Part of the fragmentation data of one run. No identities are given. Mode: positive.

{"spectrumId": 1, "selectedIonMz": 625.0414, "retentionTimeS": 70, "mass_to_charge": [622.026,623.030,540.004,477.991,558.020], "RelativeIntensity": [100,22,10,5,5]}

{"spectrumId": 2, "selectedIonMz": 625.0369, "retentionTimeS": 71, "mass_to_charge": [622.027,623.031,540.008,477.988,475.990], "RelativeIntensity": [100,22,11,6,4]}

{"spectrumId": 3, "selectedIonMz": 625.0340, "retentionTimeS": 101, "mass_to_charge": [622.031,623.032,540.007,477.990,558.020,475.991], "RelativeIntensity": [100,24,16,7,5,4]}

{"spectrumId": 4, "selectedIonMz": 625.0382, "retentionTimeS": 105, "mass_to_charge": [622.028,623.030,540.005,477.990,558.013,475.992], "RelativeIntensity": [100,24,16,7,5,4]}

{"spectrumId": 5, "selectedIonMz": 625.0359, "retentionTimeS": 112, "mass_to_charge": [622.028,623.029,540.004,477.990,475.993,393.968], "RelativeIntensity": [100,28,18,6,5,4]}

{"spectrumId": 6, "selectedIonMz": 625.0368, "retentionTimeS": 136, "mass_to_charge": [622.031,623.032,540.010,477.987,558.022,393.967,475.994], "RelativeIntensity": [100,31,15,6,6,5,4]}

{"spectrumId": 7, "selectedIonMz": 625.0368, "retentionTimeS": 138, "mass_to_charge": [622.029,623.031,540.008,477.991,558.020], "RelativeIntensity": [100,26,15,6,6]}

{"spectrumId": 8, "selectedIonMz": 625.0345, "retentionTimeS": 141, "mass_to_charge": [622.029,623.032,540.008,477.990,393.972,558.020], "RelativeIntensity": [100,28,17,7,5,5]}

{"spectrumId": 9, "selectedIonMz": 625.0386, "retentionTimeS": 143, "mass_to_charge": [622.029,623.032,540.006,477.987,558.017], "RelativeIntensity": [100,24,13,6,4]}

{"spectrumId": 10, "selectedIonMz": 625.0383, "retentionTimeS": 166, "mass_to_charge": [622.030,623.029,540.006,558.015,477.988,475.995], "RelativeIntensity": [100,25,14,6,5,4]}

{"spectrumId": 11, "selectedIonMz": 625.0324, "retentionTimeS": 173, "mass_to_charge": [622.030,623.032,540.003,477.988,558.014], "RelativeIntensity": [100,25,13,4,4]}

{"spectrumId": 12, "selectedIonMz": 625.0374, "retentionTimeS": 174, "mass_to_charge": [622.028,623.029,540.006,477.986,558.023], "RelativeIntensity": [100,28,16,7,6]}

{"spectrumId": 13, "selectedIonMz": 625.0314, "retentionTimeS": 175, "mass_to_charge": [622.031,623.032,540.005,477.988,558.021,475.998,415.972,621.948,393.970,413.980], "RelativeIntensity": [100,26,13,8,6,5,5,4,4,4]}

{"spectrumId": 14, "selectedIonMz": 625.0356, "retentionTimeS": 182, "mass_to_charge": [622.029,623.034,540.006,477.989,558.021,393.973], "RelativeIntensity": [100,29,15,5,5,4]}

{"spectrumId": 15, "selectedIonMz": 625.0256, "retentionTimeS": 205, "mass_to_charge": [622.027,623.032,540.004,477.987,558.012,455.984,393.968], "RelativeIntensity": [100,30,11,6,5,4,4]}

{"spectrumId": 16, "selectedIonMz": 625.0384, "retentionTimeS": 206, "mass_to_charge": [622.036,623.033,540.007,477.991,558.018,393.971,415.975], "RelativeIntensity": [100,23,18,8,6,5,4]}

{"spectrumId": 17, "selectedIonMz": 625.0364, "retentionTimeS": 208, "mass_to_charge": [622.029,623.032,540.006,477.988,558.021], "RelativeIntensity": [100,25,11,5,5]}

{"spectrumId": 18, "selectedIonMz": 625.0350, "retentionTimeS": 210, "mass_to_charge": [622.030,623.034,540.009,477.989,558.016,393.966], "RelativeIntensity": [100,26,14,7,6,4]}

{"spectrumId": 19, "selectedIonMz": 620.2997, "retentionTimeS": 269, "mass_to_charge": [540.010,558.020,477.989,475.994,455.991,393.974,415.988,353.955,413.984,415.945], "RelativeIntensity": [100,43,38,35,26,24,15,14,13,12]}

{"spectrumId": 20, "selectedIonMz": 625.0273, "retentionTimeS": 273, "mass_to_charge": [622.028,623.035,540.007,477.991,558.017,475.991,393.968], "RelativeIntensity": [100,24,17,10,6,5,4]}

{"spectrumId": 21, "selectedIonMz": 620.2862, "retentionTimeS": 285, "mass_to_charge": [540.008,477.994,558.014,393.980,415.974,455.987,413.984,475.996,331.951,125.992], "RelativeIntensity": [100,47,34,34,27,26,24,23,17,17]}

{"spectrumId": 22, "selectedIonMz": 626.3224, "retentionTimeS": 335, "mass_to_charge": [623.039,624.028,540.997,84.082,540.025,201.121,374.963,479.004,215.142,477.992], "RelativeIntensity": [100,24,12,9,8,7,7,7,7,7]}

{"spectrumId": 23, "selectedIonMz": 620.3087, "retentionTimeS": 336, "mass_to_charge": [540.010,477.990,558.021,393.972,475.991,413.978,455.986,415.970,331.954,289.936], "RelativeIntensity": [100,34,25,25,19,16,16,15,14,8]}

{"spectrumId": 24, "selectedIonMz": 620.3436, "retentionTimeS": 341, "mass_to_charge": [540.005,477.991,393.973,558.018,475.997,413.974,455.984,541.008,415.977,331.954], "RelativeIntensity": [100,47,42,34,26,25,23,19,15,11]}

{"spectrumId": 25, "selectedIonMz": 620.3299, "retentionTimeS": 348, "mass_to_charge": [540.006,477.984,393.967,413.980,558.015,475.992,455.989,415.966,541.008,457.983], "RelativeIntensity": [100,44,26,22,20,20,18,11,10,9]}

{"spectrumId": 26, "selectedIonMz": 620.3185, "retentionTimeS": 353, "mass_to_charge": [540.003,477.988,475.993,558.019,393.966,455.989,413.975,415.968,331.953,351.960], "RelativeIntensity": [100,48,42,34,19,17,14,14,13,13]}

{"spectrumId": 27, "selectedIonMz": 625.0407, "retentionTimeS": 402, "mass_to_charge": [622.032,623.031,540.008,477.991,558.017,393.970,475.999,455.981], "RelativeIntensity": [100,29,20,9,6,5,5,5]}

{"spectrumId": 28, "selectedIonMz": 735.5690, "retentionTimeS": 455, "mass_to_charge": [184.072,185.077,644.004,186.067,136.079,277.115,277.169,115.036,423.210], "RelativeIntensity": [100,31,10,7,6,5,5,5,5]}

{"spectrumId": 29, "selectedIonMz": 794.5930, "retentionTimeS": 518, "mass_to_charge": [184.072,185.074,606.559,651.526,259.235,268.812,85.068,111.114], "RelativeIntensity": [100,12,11,9,7,6,6,5]}

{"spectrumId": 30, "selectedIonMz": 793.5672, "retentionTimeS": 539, "mass_to_charge": [184.072,605.553,606.547,185.076,265.180,184.024,400.345,146.984,97.098,95.085], "RelativeIntensity": [100,19,15,7,7,6,6,6,5,5]}

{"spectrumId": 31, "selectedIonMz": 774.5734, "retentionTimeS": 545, "mass_to_charge": [184.074,385.270,185.074,339.283,138.052,388.258,109.108,138.146,95.085,111.113], "RelativeIntensity": [100,25,15,10,6,6,5,5,5,5]}

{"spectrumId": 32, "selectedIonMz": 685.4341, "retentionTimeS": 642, "mass_to_charge": [685.435,134.074,300.290,136.050,196.876,350.967,682.580,138.905,333.895,477.019], "RelativeIntensity": [100,7,7,6,6,5,5,5,5,5]}

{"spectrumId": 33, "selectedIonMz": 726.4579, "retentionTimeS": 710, "mass_to_charge": [685.436,686.444,687.457,688.449], "RelativeIntensity": [100,46,10,5]}

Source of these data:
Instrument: maXis
Run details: method: C18 reverse phase, ESI positive, maXis Impact HD; run type: blank
Data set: Antibiotic Mice All Tissue
Keywords: Antibiotics, Bile Acids, Mice tissue
